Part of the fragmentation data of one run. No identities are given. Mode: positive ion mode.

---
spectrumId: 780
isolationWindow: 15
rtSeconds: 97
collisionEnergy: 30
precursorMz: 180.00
peaks:
  61.011: 3022
  72.938: 2448
  79.022: 4226
  89.940: 1207
  90.948: 2289
  107.951: 886
  122.060: 1102
  132.959: 833
  134.956: 6616
  136.952: 1021
  150.951: 10000
  152.966: 6357
  168.961: 4861
  173.006: 1348

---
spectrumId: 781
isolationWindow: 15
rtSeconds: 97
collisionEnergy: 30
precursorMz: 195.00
peaks:
  55.055: 3169
  72.938: 10000
  90.948: 8628
  134.956: 4993
  150.951: 7329
  152.967: 5024
  156.995: 5166
  157.011: 3660
  168.961: 3767
  168.975: 3079
  175.005: 8809
  184.970: 3564
  185.005: 5190
  189.034: 3362

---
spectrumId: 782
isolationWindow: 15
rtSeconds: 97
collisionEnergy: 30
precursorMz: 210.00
peaks:
  55.935: 1556
  61.011: 2141
  72.938: 2856
  90.948: 3115
  134.956: 1583
  150.951: 2059
  157.011: 4541
  173.039: 1798
  186.948: 1868
  189.034: 2457
  191.049: 3269
  196.932: 10000
  203.017: 1533
  209.128: 6621

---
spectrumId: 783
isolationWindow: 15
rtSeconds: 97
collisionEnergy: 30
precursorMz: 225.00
peaks:
  72.938: 1201
  84.960: 2422
  90.948: 1118
  156.995: 976
  175.005: 1899
  178.971: 558
  192.910: 1443
  196.932: 2769
  208.883: 586
  210.921: 1201
  218.995: 1104
  222.961: 631
  224.128: 788
  224.927: 10000

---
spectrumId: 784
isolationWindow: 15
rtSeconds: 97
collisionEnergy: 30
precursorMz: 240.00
peaks:
  72.938: 631
  90.948: 450
  156.994: 386
  175.005: 1021
  180.888: 1228
  196.932: 389
  197.890: 716
  208.883: 2720
  215.901: 816
  218.995: 718
  224.898: 1279
  224.927: 1492
  226.893: 10000
  236.877: 903

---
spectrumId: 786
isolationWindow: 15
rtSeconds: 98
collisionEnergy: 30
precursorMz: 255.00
peaks:
  51.941: 1957
  72.938: 2472
  90.948: 2334
  134.956: 3696
  150.951: 5498
  152.967: 3855
  168.961: 2688
  178.946: 5986
  196.956: 10000
  218.868: 1774
  224.927: 4006
  226.894: 2349
  227.894: 1819
  253.880: 1859

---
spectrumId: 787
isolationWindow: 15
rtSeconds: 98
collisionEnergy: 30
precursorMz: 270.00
peaks:
  51.941: 1272
  55.935: 1238
  180.888: 1862
  197.890: 1597
  208.883: 3689
  215.901: 1342
  218.868: 1813
  219.875: 1483
  224.927: 1399
  226.893: 10000
  236.878: 2139
  254.888: 3142
  264.873: 2686
  264.913: 1896

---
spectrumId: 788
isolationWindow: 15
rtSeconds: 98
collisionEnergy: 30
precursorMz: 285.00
peaks:
  61.011: 3533
  150.951: 5205
  196.933: 4819
  208.883: 4431
  224.927: 8599
  226.893: 10000
  235.008: 4238
  254.888: 4250
  264.873: 3887
  274.910: 9419
  278.998: 5898
  282.883: 4143
  284.894: 3650
  284.931: 5391

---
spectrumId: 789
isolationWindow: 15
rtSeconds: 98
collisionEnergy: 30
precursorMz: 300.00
peaks:
  51.941: 2040
  61.011: 1466
  180.888: 2834
  196.932: 2012
  208.883: 4539
  218.868: 2087
  224.927: 3193
  225.885: 2014
  226.893: 10000
  236.878: 1888
  254.888: 2338
  272.914: 1873
  274.908: 1890
  290.924: 1942

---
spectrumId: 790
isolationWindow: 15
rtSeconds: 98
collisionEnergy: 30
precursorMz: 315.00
peaks:
  51.941: 3359
  84.960: 3052
  150.951: 3755
  178.945: 3340
  196.933: 3062
  196.957: 5488
  208.883: 5435
  224.927: 8081
  226.893: 10000
  254.889: 3706
  255.080: 3191
  287.832: 2925
  308.808: 5776
  314.818: 4392

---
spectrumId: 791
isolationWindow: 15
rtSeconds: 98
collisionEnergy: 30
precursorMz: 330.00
peaks:
  134.956: 4209
  150.951: 5454
  152.966: 3274
  178.946: 5449
  196.956: 6802
  208.883: 3240
  224.927: 3474
  226.893: 7266
  264.872: 6724
  282.883: 6265
  286.872: 3254
  296.857: 3528
  308.857: 2874
  314.867: 10000

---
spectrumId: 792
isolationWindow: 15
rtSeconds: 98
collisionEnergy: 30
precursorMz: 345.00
peaks:
  51.941: 2450
  77.042: 4395
  91.058: 5239
  93.037: 6353
  175.005: 4539
  218.995: 2839
  226.893: 6064
  241.051: 2915
  285.041: 4963
  318.919: 4124
  329.032: 2900
  329.323: 6646
  330.911: 4167
  336.930: 10000

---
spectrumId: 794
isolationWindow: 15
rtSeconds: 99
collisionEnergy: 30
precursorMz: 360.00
peaks:
  51.941: 3733
  55.935: 3271
  208.883: 3071
  226.893: 8184
  254.887: 3630
  285.813: 3591
  287.832: 3818
  308.806: 5859
  314.820: 3733
  314.868: 5347
  326.817: 4404
  336.802: 10000
  352.847: 8511
  354.812: 3059

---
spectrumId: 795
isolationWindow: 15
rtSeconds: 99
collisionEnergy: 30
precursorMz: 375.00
peaks:
  51.941: 4246
  55.935: 2522
  84.960: 2114
  208.883: 2798
  226.893: 6646
  254.889: 2500
  296.857: 2426
  314.867: 5967
  318.920: 4048
  336.803: 3228
  336.930: 7163
  352.847: 10000
  362.873: 2588
  370.857: 2349

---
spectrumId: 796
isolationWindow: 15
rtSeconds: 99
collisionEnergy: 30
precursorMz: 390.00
peaks:
  51.941: 6147
  55.055: 2747
  149.023: 10000
  178.946: 2433
  196.957: 2966
  226.894: 3914
  258.877: 2878
  278.974: 2827
  308.808: 2610
  314.867: 3706
  336.803: 6035
  374.836: 4805
  384.828: 3330
  388.887: 2581

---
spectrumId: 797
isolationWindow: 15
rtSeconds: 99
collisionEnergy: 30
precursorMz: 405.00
peaks:
  51.941: 4529
  180.887: 3843
  196.957: 3743
  208.883: 5884
  226.893: 10000
  264.872: 4497
  282.882: 6396
  308.806: 6157
  308.935: 7817
  324.876: 4529
  326.818: 3801
  336.800: 7002
  352.848: 5254
  400.963: 3774

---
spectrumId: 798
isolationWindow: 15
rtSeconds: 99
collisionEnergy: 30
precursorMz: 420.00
peaks:
  51.941: 3252
  55.019: 2172
  55.055: 1855
  57.071: 4299
  71.086: 8120
  85.102: 5737
  102.128: 10000
  149.023: 9961
  226.893: 2412
  308.808: 3052
  314.817: 1799
  314.869: 1664
  390.850: 2050
  408.860: 3574

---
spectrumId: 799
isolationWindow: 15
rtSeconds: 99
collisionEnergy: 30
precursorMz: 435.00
peaks:
  51.941: 10000
  55.055: 4216
  55.935: 5078
  84.960: 3860
  226.894: 5620
  314.869: 4260
  318.920: 4575
  336.803: 3823
  336.929: 5903
  378.863: 5039
  381.797: 2952
  422.858: 2893
  424.772: 3391
  432.849: 2952

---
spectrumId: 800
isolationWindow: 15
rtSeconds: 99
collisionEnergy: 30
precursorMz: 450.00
peaks:
  51.941: 3301
  149.023: 3879
  314.867: 2380
  336.801: 2322
  362.796: 3069
  374.796: 2581
  386.797: 3411
  414.791: 3157
  418.787: 1884
  422.786: 2062
  424.777: 10000
  428.132: 5703
  444.807: 1810
  445.160: 4761

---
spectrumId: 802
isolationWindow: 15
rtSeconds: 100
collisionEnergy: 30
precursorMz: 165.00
peaks:
  56.943: 2155
  61.011: 2524
  72.081: 1552
  72.938: 4143
  84.960: 10000
  90.948: 4883
  102.970: 2703
  104.964: 2054
  108.958: 1600
  122.974: 1854
  132.958: 3118
  150.969: 2578
  157.011: 7686
  158.990: 1814

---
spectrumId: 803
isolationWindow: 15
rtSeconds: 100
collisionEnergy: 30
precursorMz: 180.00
peaks:
  56.943: 867
  61.011: 2781
  72.938: 2365
  79.022: 3933
  89.940: 1240
  90.948: 2313
  107.951: 958
  125.961: 899
  134.956: 6631
  136.953: 991
  150.951: 10000
  152.966: 6372
  168.961: 4695
  173.005: 1184

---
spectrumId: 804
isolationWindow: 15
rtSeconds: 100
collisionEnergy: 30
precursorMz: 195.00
peaks:
  55.055: 2773
  72.938: 9028
  90.948: 7261
  134.956: 3486
  150.951: 4531
  152.966: 2732
  156.995: 5591
  168.961: 2213
  172.990: 2993
  175.005: 10000
  184.969: 2087
  185.006: 3088
  189.034: 3535
  191.000: 2258

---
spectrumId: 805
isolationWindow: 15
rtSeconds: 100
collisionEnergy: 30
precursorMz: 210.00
peaks:
  61.011: 2224
  72.938: 3040
  90.948: 3369
  134.956: 1725
  150.951: 2632
  157.011: 3801
  173.039: 3066
  186.948: 1812
  189.034: 3967
  191.049: 5469
  196.932: 10000
  203.018: 1991
  207.044: 1881
  209.128: 7534

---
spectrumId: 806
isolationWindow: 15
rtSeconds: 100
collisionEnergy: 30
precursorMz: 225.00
peaks:
  55.055: 615
  72.938: 1671
  84.960: 2688
  90.948: 1356
  156.995: 1567
  159.011: 774
  175.005: 2615
  192.910: 1761
  196.932: 2561
  210.921: 1187
  218.995: 1715
  222.960: 698
  224.128: 868
  224.927: 10000

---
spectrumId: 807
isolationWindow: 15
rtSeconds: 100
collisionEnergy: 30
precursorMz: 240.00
peaks:
  72.938: 804
  90.948: 461
  156.995: 515
  159.010: 396
  175.005: 1320
  180.888: 1228
  197.890: 867
  208.883: 2751
  215.901: 740
  218.995: 955
  224.898: 1279
  224.927: 1499
  226.893: 10000
  236.878: 732

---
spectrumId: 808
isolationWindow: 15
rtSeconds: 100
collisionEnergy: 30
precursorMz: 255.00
peaks:
  51.941: 2366
  55.935: 1851
  72.938: 2200
  90.948: 1936
  134.956: 3916
  150.951: 5742
  152.966: 3689
  168.961: 2625
  178.946: 6362
  196.956: 10000
  218.868: 1906
  224.927: 3867
  226.894: 2480
  253.880: 2162

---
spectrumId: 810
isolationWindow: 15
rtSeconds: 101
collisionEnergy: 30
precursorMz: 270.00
peaks:
  51.941: 1190
  55.935: 1154
  180.888: 1929
  197.890: 1282
  208.883: 3887
  215.902: 1324
  218.868: 1899
  219.875: 1500
  224.927: 1229
  226.893: 10000
  236.878: 1761
  254.888: 3123
  264.873: 2323
  264.913: 1732

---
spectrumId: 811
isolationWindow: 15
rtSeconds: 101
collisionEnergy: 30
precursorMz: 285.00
peaks:
  150.951: 2937
  196.932: 3132
  208.883: 4138
  219.875: 2522
  224.927: 7568
  226.893: 10000
  236.878: 3022
  253.881: 2637
  254.888: 3347
  264.873: 4102
  274.910: 7969
  282.883: 4236
  284.893: 3679
  284.931: 4939

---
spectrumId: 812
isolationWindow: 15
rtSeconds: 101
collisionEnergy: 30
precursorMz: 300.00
peaks:
  51.941: 2542
  180.888: 3027
  196.933: 2556
  208.883: 4614
  218.868: 2771
  224.927: 3665
  225.885: 1974
  226.893: 10000
  236.878: 2329
  254.888: 3364
  264.873: 2177
  274.909: 2854
  282.883: 2247
  284.931: 1873

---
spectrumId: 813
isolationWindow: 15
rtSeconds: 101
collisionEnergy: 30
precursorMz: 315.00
peaks:
  51.941: 2957
  84.960: 2620
  93.037: 2595
  150.951: 3867
  178.946: 3684
  196.933: 2664
  196.956: 4541
  208.883: 4294
  224.927: 4883
  226.893: 10000
  254.888: 3611
  302.818: 2549
  308.807: 4658
  314.818: 4163

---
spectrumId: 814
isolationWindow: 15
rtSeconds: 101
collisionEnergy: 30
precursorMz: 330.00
peaks:
  134.956: 4185
  150.951: 6753
  152.967: 3804
  168.962: 2893
  178.946: 5098
  196.957: 6719
  208.883: 3242
  226.894: 7339
  264.873: 6743
  282.883: 6611
  286.872: 3928
  296.857: 4094
  308.857: 3010
  314.867: 10000

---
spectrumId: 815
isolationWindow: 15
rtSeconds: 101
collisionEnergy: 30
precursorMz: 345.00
peaks:
  51.941: 2380
  61.011: 2308
  75.027: 2493
  77.042: 5767
  79.022: 2335
  91.058: 6807
  93.037: 8833
  226.893: 5938
  268.911: 2433
  312.901: 3394
  329.323: 10000
  330.326: 3057
  330.912: 4724
  336.930: 5981

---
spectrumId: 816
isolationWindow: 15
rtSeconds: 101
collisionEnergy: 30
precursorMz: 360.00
peaks:
  51.941: 4309
  55.935: 2510
  197.891: 2722
  208.883: 2524
  226.893: 6616
  254.888: 3303
  285.814: 2935
  287.831: 3481
  308.807: 4177
  314.868: 5234
  318.793: 3040
  326.818: 3110
  336.803: 10000
  352.848: 6880

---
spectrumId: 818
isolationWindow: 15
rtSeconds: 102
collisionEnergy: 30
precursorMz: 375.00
peaks:
  51.941: 3057
  55.935: 1898
  226.893: 5459
  254.889: 1976
  282.883: 1868
  286.874: 1714
  296.855: 3250
  314.867: 4998
  336.803: 3296
  336.931: 1995
  352.847: 10000
  362.871: 2686
  368.892: 2097
  370.855: 2004

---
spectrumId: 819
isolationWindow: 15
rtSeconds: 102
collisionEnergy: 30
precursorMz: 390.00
peaks:
  51.941: 6206
  55.935: 3164
  71.086: 2480
  149.023: 10000
  178.946: 3618
  196.957: 4243
  226.893: 4883
  308.808: 2346
  314.866: 3340
  336.803: 6182
  374.834: 5317
  381.801: 2487
  383.810: 2297
  388.884: 2319

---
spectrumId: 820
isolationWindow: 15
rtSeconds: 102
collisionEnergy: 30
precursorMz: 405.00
peaks:
  51.941: 3433
  178.946: 2489
  196.957: 3293
  208.883: 5288
  226.894: 10000
  254.889: 3757
  264.873: 4636
  282.883: 5063
  308.807: 4485
  314.819: 3064
  324.876: 4514
  336.802: 7642
  342.887: 3518
  352.845: 3140

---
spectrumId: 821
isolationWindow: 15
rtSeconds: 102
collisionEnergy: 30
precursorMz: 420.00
peaks:
  51.941: 4568
  55.935: 2084
  57.071: 5083
  71.086: 8628
  85.102: 8271
  102.128: 7437
  127.148: 1776
  149.023: 10000
  208.884: 2200
  226.893: 2469
  254.888: 2180
  352.847: 3257
  384.827: 2156
  402.834: 2274

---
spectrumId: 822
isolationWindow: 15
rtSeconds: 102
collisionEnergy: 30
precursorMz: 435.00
peaks:
  51.941: 10000
  55.935: 5547
  84.960: 4058
  226.893: 7490
  287.832: 2976
  308.808: 3286
  314.869: 3594
  321.814: 3145
  334.810: 3169
  336.803: 5254
  374.794: 4087
  381.800: 5215
  384.833: 3044
  393.536: 3079

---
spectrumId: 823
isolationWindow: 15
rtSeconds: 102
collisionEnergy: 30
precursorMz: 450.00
peaks:
  51.941: 3301
  84.960: 1946
  149.023: 3865
  314.868: 2247
  336.803: 2225
  362.798: 3176
  368.787: 1976
  386.796: 4268
  414.792: 2603
  424.776: 10000
  428.134: 5859
  444.799: 1803
  445.160: 3694
  446.154: 1759

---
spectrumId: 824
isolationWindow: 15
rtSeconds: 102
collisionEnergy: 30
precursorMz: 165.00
peaks:
  56.943: 2416
  61.011: 2473
  72.081: 1482
  72.938: 4126
  84.960: 10000
  90.948: 5200
  102.970: 2676
  104.964: 2617
  108.958: 1770
  122.974: 2010
  132.958: 3323
  150.969: 2705
  157.011: 7075
  158.990: 1956

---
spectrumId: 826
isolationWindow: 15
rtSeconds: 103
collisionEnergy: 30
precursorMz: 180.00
peaks:
  61.011: 2773
  72.938: 2369
  79.022: 3801
  89.940: 1245
  90.948: 2288
  107.951: 945
  125.961: 907
  132.959: 870
  134.956: 6460
  136.953: 1032
  150.951: 10000
  152.966: 6675
  168.961: 4883
  173.005: 1284

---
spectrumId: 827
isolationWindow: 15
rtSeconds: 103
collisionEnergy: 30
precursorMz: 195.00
peaks:
  72.938: 7915
  84.960: 4170
  90.948: 8662
  134.956: 7832
  150.951: 10000
  152.966: 6455
  157.011: 3784
  168.961: 4458
  168.974: 3857
  174.985: 3794
  175.005: 5381
  184.969: 5078
  185.006: 5977
  189.001: 3745

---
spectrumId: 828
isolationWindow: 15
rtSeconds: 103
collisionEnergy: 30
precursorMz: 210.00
peaks:
  55.935: 1472
  61.011: 2123
  72.938: 2489
  90.948: 2742
  134.956: 1685
  150.951: 2480
  152.966: 1531
  157.011: 4490
  168.961: 1464
  186.948: 1802
  196.932: 10000
  202.963: 1620
  203.016: 1912
  209.128: 5503

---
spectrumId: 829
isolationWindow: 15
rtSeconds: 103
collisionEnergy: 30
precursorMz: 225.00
peaks:
  72.938: 842
  84.960: 2898
  90.948: 633
  102.970: 539
  175.005: 698
  192.910: 1648
  192.962: 524
  196.932: 3130
  208.883: 639
  210.921: 1332
  222.932: 583
  222.961: 708
  224.128: 789
  224.927: 10000

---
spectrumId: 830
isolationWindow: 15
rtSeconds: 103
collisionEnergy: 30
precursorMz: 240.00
peaks:
  55.935: 373
  72.938: 565
  175.005: 338
  180.888: 1225
  196.932: 384
  197.890: 783
  198.898: 370
  206.888: 365
  208.883: 2651
  215.901: 840
  224.898: 1259
  224.927: 1656
  226.893: 10000
  236.877: 779

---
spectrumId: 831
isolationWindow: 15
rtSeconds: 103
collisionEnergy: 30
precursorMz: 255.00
peaks:
  51.941: 2202
  72.938: 2374
  90.948: 2266
  134.956: 3687
  150.951: 5054
  152.966: 3286
  168.961: 2637
  178.946: 6323
  196.956: 10000
  218.868: 1971
  224.927: 4712
  226.894: 2491
  227.894: 1962
  253.880: 2189

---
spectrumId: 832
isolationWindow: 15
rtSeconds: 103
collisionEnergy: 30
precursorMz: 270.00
peaks:
  51.941: 1425
  55.935: 1114
  180.888: 2112
  197.891: 1287
  208.883: 3716
  215.901: 1130
  218.868: 2012
  219.875: 1598
  224.927: 1466
  226.893: 10000
  236.878: 2014
  254.888: 3330
  264.873: 2593
  264.913: 2028

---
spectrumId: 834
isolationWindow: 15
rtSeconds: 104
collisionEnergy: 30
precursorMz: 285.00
peaks:
  180.888: 2247
  208.883: 3684
  218.868: 2729
  219.875: 2637
  224.927: 5859
  226.893: 10000
  236.878: 2751
  253.881: 2561
  254.888: 3491
  264.873: 4453
  274.910: 7373
  282.882: 3936
  284.894: 2991
  284.931: 4790

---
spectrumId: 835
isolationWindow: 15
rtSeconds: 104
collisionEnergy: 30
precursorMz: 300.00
peaks:
  51.941: 3635
  72.938: 2549
  180.888: 2917
  208.883: 4331
  218.868: 2812
  219.875: 2573
  224.927: 4817
  225.885: 2690
  226.893: 10000
  236.878: 3516
  254.888: 4856
  264.873: 2903
  274.909: 3887
  282.883: 3806

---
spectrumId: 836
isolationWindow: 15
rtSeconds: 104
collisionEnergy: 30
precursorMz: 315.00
peaks:
  51.941: 3542
  134.956: 3164
  150.951: 3342
  178.946: 5215
  196.956: 5449
  208.883: 5137
  224.926: 3613
  226.894: 10000
  236.877: 3201
  254.888: 4939
  287.831: 3350
  302.818: 3606
  308.808: 6182
  314.818: 4822

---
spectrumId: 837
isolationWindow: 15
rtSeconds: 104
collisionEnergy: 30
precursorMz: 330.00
peaks:
  134.956: 4050
  150.951: 5439
  152.966: 3577
  178.946: 4902
  196.957: 5649
  208.883: 3027
  224.927: 2698
  226.893: 6343
  264.873: 6162
  282.883: 6138
  286.872: 3213
  296.856: 3479
  308.857: 2625
  314.867: 10000

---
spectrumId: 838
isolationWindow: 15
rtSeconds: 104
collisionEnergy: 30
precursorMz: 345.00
peaks:
  51.941: 3215
  75.027: 2489
  77.042: 6284
  91.058: 6719
  93.037: 8857
  105.073: 2837
  136.062: 2559
  189.069: 3076
  226.893: 4885
  312.901: 3828
  323.105: 2722
  329.323: 10000
  330.327: 2656
  330.911: 4934

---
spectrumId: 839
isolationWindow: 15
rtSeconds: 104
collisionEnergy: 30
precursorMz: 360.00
peaks:
  51.941: 4014
  55.935: 2710
  226.893: 5933
  254.888: 4314
  287.833: 3811
  296.857: 2720
  308.807: 4866
  314.816: 4014
  314.868: 4563
  318.792: 3145
  326.818: 3862
  336.802: 10000
  352.847: 6021
  354.812: 2688

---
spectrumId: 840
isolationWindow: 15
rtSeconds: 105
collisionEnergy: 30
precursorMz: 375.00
peaks:
  51.941: 3181
  55.935: 2578
  208.883: 1719
  226.893: 5020
  254.889: 2008
  264.873: 2125
  296.859: 2673
  314.867: 5439
  331.869: 1604
  336.803: 3787
  352.847: 10000
  362.872: 2681
  368.892: 2236
  370.857: 2040

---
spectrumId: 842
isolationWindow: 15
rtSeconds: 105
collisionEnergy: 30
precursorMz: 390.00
peaks:
  51.941: 6299
  55.935: 3284
  71.086: 2644
  84.960: 2939
  149.023: 10000
  150.951: 3062
  178.946: 4431
  196.956: 3367
  226.895: 6748
  308.807: 3267
  326.818: 3320
  336.803: 6992
  357.835: 2627
  374.832: 6538

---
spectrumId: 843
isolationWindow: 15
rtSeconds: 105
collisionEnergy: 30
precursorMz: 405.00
peaks:
  55.935: 3682
  84.960: 3445
  150.951: 4358
  178.946: 4141
  196.956: 4094
  208.883: 5635
  226.893: 10000
  264.871: 4890
  282.883: 5244
  308.808: 4070
  324.877: 4700
  336.801: 7783
  342.888: 5542
  352.847: 4041

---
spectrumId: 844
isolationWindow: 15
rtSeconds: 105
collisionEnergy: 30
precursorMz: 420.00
peaks:
  51.941: 2067
  55.935: 2157
  57.071: 3340
  71.086: 10000
  85.102: 5210
  102.128: 4233
  127.148: 2515
  149.023: 9155
  226.894: 2129
  314.866: 1530
  336.800: 1814
  352.847: 2712
  362.799: 1390
  414.787: 1375

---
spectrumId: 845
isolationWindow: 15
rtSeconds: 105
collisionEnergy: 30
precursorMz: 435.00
peaks:
  51.941: 10000
  55.935: 4048
  84.960: 7124
  226.893: 4851
  287.829: 3767
  308.807: 6714
  318.791: 3708
  334.805: 3718
  336.801: 7363
  363.788: 5630
  381.799: 5049
  384.835: 5068
  422.788: 4036
  424.774: 6479

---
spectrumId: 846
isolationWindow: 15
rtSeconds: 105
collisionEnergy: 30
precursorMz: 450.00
peaks:
  51.941: 2478
  149.023: 3438
  286.872: 1636
  336.803: 2493
  362.798: 2435
  374.797: 1980
  386.796: 3181
  414.794: 2429
  422.780: 1880
  424.775: 10000
  428.133: 6841
  429.139: 2979
  444.804: 2424
  445.160: 4382

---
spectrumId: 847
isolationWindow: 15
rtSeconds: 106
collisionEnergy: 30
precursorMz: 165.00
peaks:
  56.943: 2261
  61.011: 2551
  72.081: 1466
  72.938: 4238
  84.960: 10000
  90.948: 5405
  102.970: 2561
  104.964: 2323
  108.958: 1802
  122.974: 2377
  132.958: 3333
  150.969: 2761
  157.011: 6689
  158.990: 1990

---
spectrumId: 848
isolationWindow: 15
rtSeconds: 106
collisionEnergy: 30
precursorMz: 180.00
peaks:
  56.943: 884
  61.011: 2568
  72.938: 2292
  79.022: 4180
  89.940: 1220
  90.948: 2336
  125.961: 1008
  132.959: 902
  134.956: 6362
  136.953: 984
  150.951: 10000
  152.966: 6235
  168.961: 4541
  173.005: 1306

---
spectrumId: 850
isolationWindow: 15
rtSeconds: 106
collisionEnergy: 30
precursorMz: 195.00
peaks:
  61.011: 3438
  72.938: 5215
  84.960: 3079
  90.948: 5737
  134.956: 6621
  150.951: 10000
  152.966: 7207
  157.011: 3936
  166.995: 3167
  168.961: 4587
  168.975: 3831
  184.969: 4775
  185.006: 5049
  189.000: 3757

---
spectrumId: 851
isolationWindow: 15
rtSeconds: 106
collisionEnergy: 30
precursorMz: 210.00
peaks:
  55.935: 1522
  61.011: 2267
  72.938: 2419
  90.948: 3003
  134.956: 1798
  150.951: 2942
  152.966: 1678
  157.011: 4138
  168.961: 1632
  186.948: 1879
  196.933: 10000
  202.963: 1660
  203.016: 1859
  209.128: 5908

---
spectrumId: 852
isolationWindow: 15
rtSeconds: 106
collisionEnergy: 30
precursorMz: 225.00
peaks:
  72.938: 545
  84.960: 2461
  90.948: 481
  102.971: 599
  178.971: 464
  192.911: 1738
  196.932: 2539
  208.883: 616
  210.921: 1259
  214.943: 514
  222.932: 499
  222.961: 483
  224.128: 771
  224.927: 10000

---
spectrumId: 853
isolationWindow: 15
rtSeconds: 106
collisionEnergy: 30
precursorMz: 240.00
peaks:
  55.935: 378
  72.938: 465
  90.948: 309
  180.888: 1329
  196.932: 395
  197.890: 724
  198.898: 396
  206.888: 358
  208.883: 2771
  215.901: 921
  224.898: 1238
  224.927: 1569
  226.893: 10000
  236.878: 825

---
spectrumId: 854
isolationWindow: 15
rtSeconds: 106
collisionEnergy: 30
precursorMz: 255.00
peaks:
  51.941: 2632
  72.938: 2544
  90.948: 2419
  134.956: 3606
  150.951: 5586
  152.967: 3948
  168.961: 2893
  178.946: 6758
  196.957: 10000
  218.868: 2510
  224.927: 5059
  226.894: 3025
  227.894: 2360
  253.880: 2460

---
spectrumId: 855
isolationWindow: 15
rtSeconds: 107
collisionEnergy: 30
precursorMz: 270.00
peaks:
  51.941: 1274
  55.935: 1166
  180.888: 2141
  197.891: 1355
  208.883: 4067
  215.901: 1187
  218.868: 1639
  219.875: 1381
  224.898: 1177
  226.893: 10000
  236.878: 1948
  254.888: 3132
  264.873: 2664
  264.913: 1273

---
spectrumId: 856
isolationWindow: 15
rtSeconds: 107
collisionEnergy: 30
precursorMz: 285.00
peaks:
  51.941: 2369
  208.883: 4255
  218.868: 3245
  219.875: 2246
  224.927: 8037
  226.893: 10000
  236.878: 2573
  253.880: 2668
  254.888: 3704
  264.872: 3816
  274.909: 8711
  282.882: 4583
  284.894: 3428
  284.931: 4895

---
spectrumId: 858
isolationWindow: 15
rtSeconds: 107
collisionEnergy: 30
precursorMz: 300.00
peaks:
  51.941: 4482
  180.888: 2930
  208.883: 4338
  218.868: 4014
  219.875: 2703
  224.927: 6074
  225.885: 3171
  226.893: 10000
  236.878: 3345
  254.888: 5166
  264.872: 3174
  274.910: 5005
  282.883: 2913
  284.931: 3542

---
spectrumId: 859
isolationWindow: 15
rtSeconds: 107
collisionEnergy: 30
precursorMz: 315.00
peaks:
  51.941: 3511
  150.951: 3833
  178.946: 3708
  196.956: 6572
  208.883: 4731
  224.927: 4077
  226.893: 10000
  254.887: 4470
  274.907: 3284
  298.825: 3147
  302.817: 3530
  302.905: 3582
  308.807: 6602
  314.818: 5854

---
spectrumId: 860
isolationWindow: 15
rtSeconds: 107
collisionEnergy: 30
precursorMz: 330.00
peaks:
  134.956: 3784
  150.951: 5503
  152.967: 2830
  178.946: 5112
  196.957: 6284
  208.883: 2539
  224.927: 2423
  226.893: 5967
  264.873: 6099
  282.883: 5625
  286.872: 3162
  296.857: 3818
  308.857: 2747
  314.867: 10000

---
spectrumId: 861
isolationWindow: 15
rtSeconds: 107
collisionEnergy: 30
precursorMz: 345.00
peaks:
  51.941: 2864
  61.011: 2238
  75.027: 2260
  77.042: 5869
  91.058: 7178
  93.037: 8477
  105.073: 2274
  178.971: 1975
  196.956: 1967
  226.893: 4729
  312.901: 3225
  329.323: 10000
  330.326: 2681
  330.912: 5151

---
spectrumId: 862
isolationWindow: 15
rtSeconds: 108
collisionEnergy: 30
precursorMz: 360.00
peaks:
  51.941: 2343
  208.883: 2141
  215.901: 2671
  226.894: 4678
  254.888: 3572
  285.813: 2888
  287.832: 3767
  308.807: 3909
  314.819: 2291
  314.868: 3867
  318.792: 2235
  326.818: 3857
  336.802: 10000
  352.848: 5503

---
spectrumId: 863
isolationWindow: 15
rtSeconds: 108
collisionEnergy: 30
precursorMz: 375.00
peaks:
  51.941: 2896
  55.935: 2231
  208.883: 1855
  226.894: 3928
  254.888: 2764
  296.855: 3057
  308.806: 1927
  308.856: 2107
  314.867: 5464
  336.802: 3865
  350.852: 1901
  352.846: 10000
  362.871: 3040
  368.895: 2289

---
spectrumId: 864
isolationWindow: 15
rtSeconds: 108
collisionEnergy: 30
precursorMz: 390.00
peaks:
  51.941: 6128
  55.935: 2520
  149.023: 10000
  150.951: 2781
  178.946: 2646
  196.956: 3254
  226.893: 4866
  308.808: 3730
  336.800: 5186
  352.845: 2688
  358.837: 3047
  358.985: 2485
  374.836: 6055
  381.801: 3369

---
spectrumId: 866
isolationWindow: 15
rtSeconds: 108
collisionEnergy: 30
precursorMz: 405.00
peaks:
  51.941: 4495
  84.960: 2869
  178.946: 2898
  196.956: 2776
  208.883: 5127
  226.893: 10000
  264.872: 4575
  282.883: 4263
  287.831: 2522
  308.807: 4387
  318.792: 2539
  324.876: 3701
  336.802: 7563
  354.813: 2661

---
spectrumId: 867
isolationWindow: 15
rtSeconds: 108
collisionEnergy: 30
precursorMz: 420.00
peaks:
  71.086: 2400
  85.102: 1647
  149.023: 2751
  208.883: 2661
  226.893: 6104
  237.006: 3027
  261.004: 10000
  263.002: 4451
  264.873: 4067
  271.012: 3186
  280.996: 2230
  282.883: 3711
  398.931: 3975
  416.941: 1512

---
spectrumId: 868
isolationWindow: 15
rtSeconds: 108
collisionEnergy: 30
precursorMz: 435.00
peaks:
  51.941: 10000
  55.935: 7480
  84.960: 4866
  226.893: 9927
  237.005: 5513
  254.887: 5229
  280.995: 4739
  287.832: 4617
  308.807: 4382
  314.867: 3413
  336.802: 8052
  381.800: 4670
  422.789: 3704
  422.849: 4565

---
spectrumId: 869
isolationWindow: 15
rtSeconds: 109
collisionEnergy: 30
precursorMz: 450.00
peaks:
  51.941: 3584
  84.960: 2080
  149.023: 3823
  226.894: 2905
  288.978: 1718
  314.868: 2053
  336.803: 2103
  362.798: 3220
  386.796: 2223
  422.784: 1726
  424.776: 10000
  428.134: 6890
  445.161: 5146
  446.162: 1750

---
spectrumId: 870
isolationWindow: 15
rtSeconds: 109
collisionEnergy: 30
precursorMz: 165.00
peaks:
  56.943: 2510
  61.011: 2448
  72.938: 4626
  84.960: 10000
  90.948: 5737
  102.971: 2798
  104.964: 2874
  108.958: 2064
  122.974: 2522
  123.945: 1627
  132.958: 3462
  150.969: 3086
  157.011: 6753
  158.990: 1951

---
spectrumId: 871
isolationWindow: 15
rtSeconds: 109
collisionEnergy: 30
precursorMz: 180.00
peaks:
  61.011: 1685
  72.938: 1479
  79.022: 2598
  89.940: 768
  90.948: 1465
  96.056: 1147
  124.051: 10000
  134.956: 4109
  136.953: 601
  142.061: 701
  150.951: 6279
  152.966: 3796
  168.961: 2913
  173.005: 779

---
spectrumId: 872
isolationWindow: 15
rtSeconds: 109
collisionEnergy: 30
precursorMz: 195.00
peaks:
  61.011: 3555
  72.938: 5464
  84.960: 3860
  89.060: 3430
  90.948: 5645
  134.956: 7129
  150.951: 10000
  152.966: 6870
  157.010: 3860
  168.961: 5576
  168.975: 3818
  184.969: 5322
  185.006: 6299
  189.000: 3345

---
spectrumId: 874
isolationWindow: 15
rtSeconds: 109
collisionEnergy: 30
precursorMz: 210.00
peaks:
  51.941: 1550
  61.011: 2184
  72.938: 2717
  90.948: 3066
  134.956: 1781
  150.951: 2966
  157.011: 4304
  168.961: 1658
  179.000: 1550
  186.948: 2092
  196.932: 10000
  202.963: 2036
  203.016: 2197
  209.128: 5503

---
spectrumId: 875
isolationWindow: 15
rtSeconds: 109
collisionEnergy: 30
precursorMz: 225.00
peaks:
  72.938: 623
  84.960: 2778
  102.971: 611
  186.948: 481
  192.911: 1707
  192.962: 506
  196.932: 2871
  208.883: 617
  210.921: 1543
  214.944: 520
  222.932: 529
  222.961: 544
  224.128: 845
  224.927: 10000

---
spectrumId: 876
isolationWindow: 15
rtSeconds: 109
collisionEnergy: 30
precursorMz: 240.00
peaks:
  55.935: 369
  72.938: 472
  90.948: 307
  180.888: 1199
  196.932: 350
  197.891: 724
  198.898: 401
  206.888: 389
  208.883: 2637
  215.901: 902
  224.898: 1301
  224.927: 1583
  226.893: 10000
  236.878: 886

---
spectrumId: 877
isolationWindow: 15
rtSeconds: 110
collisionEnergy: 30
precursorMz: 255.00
peaks:
  51.941: 2937
  55.935: 2178
  72.938: 2703
  90.948: 2191
  134.956: 3130
  150.951: 5396
  152.967: 3606
  168.961: 2367
  178.946: 6489
  196.956: 10000
  218.868: 2234
  224.927: 5010
  226.894: 2849
  253.880: 2300

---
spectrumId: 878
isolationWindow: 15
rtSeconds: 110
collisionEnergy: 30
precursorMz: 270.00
peaks:
  51.941: 1321
  180.888: 1859
  197.891: 1442
  208.883: 3879
  215.901: 1392
  218.868: 2125
  219.875: 1683
  224.927: 1371
  226.893: 10000
  236.878: 2291
  254.888: 3289
  259.062: 1774
  264.873: 2751
  264.913: 1718

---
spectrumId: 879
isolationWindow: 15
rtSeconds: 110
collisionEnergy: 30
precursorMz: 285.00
peaks:
  146.060: 2681
  181.072: 3376
  195.051: 2937
  208.883: 1655
  224.927: 2257
  226.893: 3877
  237.007: 8286
  253.001: 3137
  255.018: 3118
  271.012: 10000
  274.910: 3000
  280.996: 1768
  282.883: 1799
  284.931: 1841

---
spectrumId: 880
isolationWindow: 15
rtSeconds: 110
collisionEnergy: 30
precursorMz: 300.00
peaks:
  139.039: 3948
  195.052: 3123
  208.883: 3088
  218.868: 3372
  224.927: 3728
  226.893: 7637
  236.878: 3074
  254.889: 4087
  255.018: 3464
  264.873: 3125
  271.012: 10000
  274.909: 3276
  287.056: 3284
  299.007: 7114

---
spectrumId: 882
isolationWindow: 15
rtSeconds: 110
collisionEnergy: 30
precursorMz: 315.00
peaks:
  51.941: 2371
  61.011: 2659
  158.954: 10000
  178.946: 2101
  195.051: 2216
  196.956: 2201
  226.893: 5273
  254.888: 2335
  261.004: 9785
  271.012: 6118
  299.007: 2883
  308.807: 3201
  313.004: 3569
  314.818: 2717

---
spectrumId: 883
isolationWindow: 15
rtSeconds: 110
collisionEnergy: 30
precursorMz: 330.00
peaks:
  134.956: 3438
  150.951: 5024
  152.967: 2957
  178.946: 4377
  196.957: 4961
  208.883: 2482
  224.927: 2771
  226.893: 5254
  264.873: 5381
  282.883: 5278
  286.872: 3999
  296.857: 3772
  308.857: 2681
  314.867: 10000

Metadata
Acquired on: Thermo Q Exactive Orbitrap
Run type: standard
Material: small molecule standard mixes
Method: positive ion mode, C18 reversed phase
Sample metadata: pulldowngroup: standards; chromatography: Reversed phase; Thermo Hypersil GOLD aQ C18 (100 x 2.1mm,1.9um); sample source: standards (STD)
Title: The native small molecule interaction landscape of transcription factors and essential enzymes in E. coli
